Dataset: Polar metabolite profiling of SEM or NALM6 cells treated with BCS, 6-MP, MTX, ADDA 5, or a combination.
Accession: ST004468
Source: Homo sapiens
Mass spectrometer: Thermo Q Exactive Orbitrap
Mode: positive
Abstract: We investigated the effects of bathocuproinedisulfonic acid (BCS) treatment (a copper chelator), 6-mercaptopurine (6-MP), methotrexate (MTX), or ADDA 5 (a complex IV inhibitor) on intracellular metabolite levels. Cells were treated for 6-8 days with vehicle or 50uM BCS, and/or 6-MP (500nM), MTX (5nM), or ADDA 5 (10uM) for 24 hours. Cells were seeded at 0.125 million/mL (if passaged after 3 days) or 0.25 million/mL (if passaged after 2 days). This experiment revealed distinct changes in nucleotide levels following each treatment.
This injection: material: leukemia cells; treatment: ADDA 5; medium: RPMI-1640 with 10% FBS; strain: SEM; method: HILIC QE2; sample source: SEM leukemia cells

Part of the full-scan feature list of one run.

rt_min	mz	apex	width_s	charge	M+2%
15.47	149.023	1.2e6	68	-	-
15.55	89.071	1.6e5	139	-	-
15.78	276.196	1.2e6	526	-	-
15.78	147.077	1.6e5	62	-	-
15.88	129.066	1.6e5	65	-	-
15.91	434.956	2.7e5	19	1	10
15.94	456.938	3.9e5	23	1	9
15.96	430.001	3.1e5	20	1	-
16.09	277.199	2.2e5	506	-	-
16.40	206.114	4.1e5	34	1	-
16.45	236.124	8.3e5	34	1	-
16.48	798.998	2.0e5	26	-	-
16.56	149.023	1.2e6	92	-	-
16.56	171.138	8.2e5	42	-	-
16.74	172.133	1.5e5	480	-	-
16.89	128.954	8.5e5	99	-	-
17.28	177.087	2.2e5	37	-	-
17.31	164.103	6.1e5	67	-	-
17.36	142.939	1.9e5	206	-	-
17.49	163.072	1.6e6	33	1	-
17.74	128.954	1.5e6	50	-	-
17.82	165.081	1.6e5	20	-	-
17.95	135.077	3.3e5	31	-	-
18.00	374.903	1.5e5	124	-	-
18.08	149.023	1.2e6	23	-	-
18.08	143.040	1.8e5	224	-	-
18.16	296.926	1.6e5	73	-	-
18.29	164.921	6.3e5	122	-	-
18.29	186.944	3.5e5	45	1	15
18.31	144.928	3.4e5	45	-	-
18.31	204.913	3.0e5	25	-	-
18.31	226.937	2.1e5	23	1	18
18.31	164.930	1.5e5	96	-	-
18.34	310.877	2.3e5	9	-	-
18.34	292.908	2.3e5	11	-	-
18.34	270.885	1.8e5	14	-	-
18.36	376.848	1.8e5	8	-	-
18.36	358.880	1.6e5	9	-	-
18.39	74.096	1.3e6	229	1	-
18.39	149.023	1.2e6	15	-	-
18.44	171.138	8.7e5	181	-	-
18.47	203.223	1.5e5	46	-	-
18.49	139.123	4.2e5	336	-	-
18.51	130.958	1.1e6	6	-	-
18.51	140.972	1.7e5	10	-	-
18.54	226.905	2.2e5	39	-	-
18.56	131.086	5.9e5	578	-	-
18.56	234.077	2.0e5	15	-	-
18.56	117.102	1.6e5	9	-	-
18.59	316.188	2.1e5	47	-	-
18.59	266.172	1.6e5	9	-	-
18.59	149.071	1.6e5	15	-	-
18.61	128.936	3.9e5	10	-	-
18.61	128.992	3.7e5	16	-	-
18.61	168.938	2.5e5	7	-	-
18.64	158.165	7.1e5	99	-	-
18.64	84.963	4.9e5	12	-	-
18.64	88.022	1.7e5	523	-	-
18.66	751.773	5.4e5	20	-	-
18.66	721.777	3.3e5	32	-	-
18.66	678.813	2.9e5	26	-	-
18.66	781.301	2.7e5	12	-	-
18.66	72.081	1.7e5	72	-	-
18.68	332.869	8.4e5	35	-	-
18.68	135.102	6.6e5	618	-	-
18.68	398.840	6.1e5	32	-	-
18.68	413.266	4.8e5	25	-	-
18.68	761.293	3.0e5	20	2	-
18.68	400.837	2.8e5	26	-	-
18.68	604.321	2.3e5	22	-	-
18.68	77.642	1.9e5	28	-	-
18.68	70.315	1.5e5	10	-	-
18.71	581.838	1.6e6	22	-	-
18.71	656.802	1.2e6	23	-	-
18.71	948.765	7.6e5	23	-	-
18.71	637.795	6.3e5	25	-	-
18.71	908.745	5.4e5	22	-	-
18.71	466.856	5.0e5	28	-	-
18.71	356.913	4.5e5	26	-	-
18.71	528.854	4.5e5	25	-	-
18.71	358.918	3.8e5	28	-	-
18.71	700.766	3.7e5	28	-	-
18.71	593.331	3.6e5	14	-	-
18.71	559.856	3.6e5	25	-	-
18.71	250.949	3.0e5	25	-	-
18.71	302.905	3.0e5	29	-	-
18.71	770.312	2.8e5	10	-	-
18.71	960.258	2.5e5	25	-	-
18.71	317.916	2.3e5	33	-	-
18.71	949.267	2.2e5	12	-	-
18.71	488.869	2.1e5	29	-	-
18.71	753.745	2.1e5	13	-	-
18.71	77.640	1.5e5	30	-	-
18.73	612.837	1.4e6	19	-	-
18.73	780.802	1.2e6	23	-	-
18.73	950.738	1.1e6	22	-	-
18.73	583.810	1.1e6	19	-	-
18.73	694.846	9.5e5	29	-	-
18.73	128.946	8.7e5	12	-	-
18.73	572.804	7.9e5	14	-	-
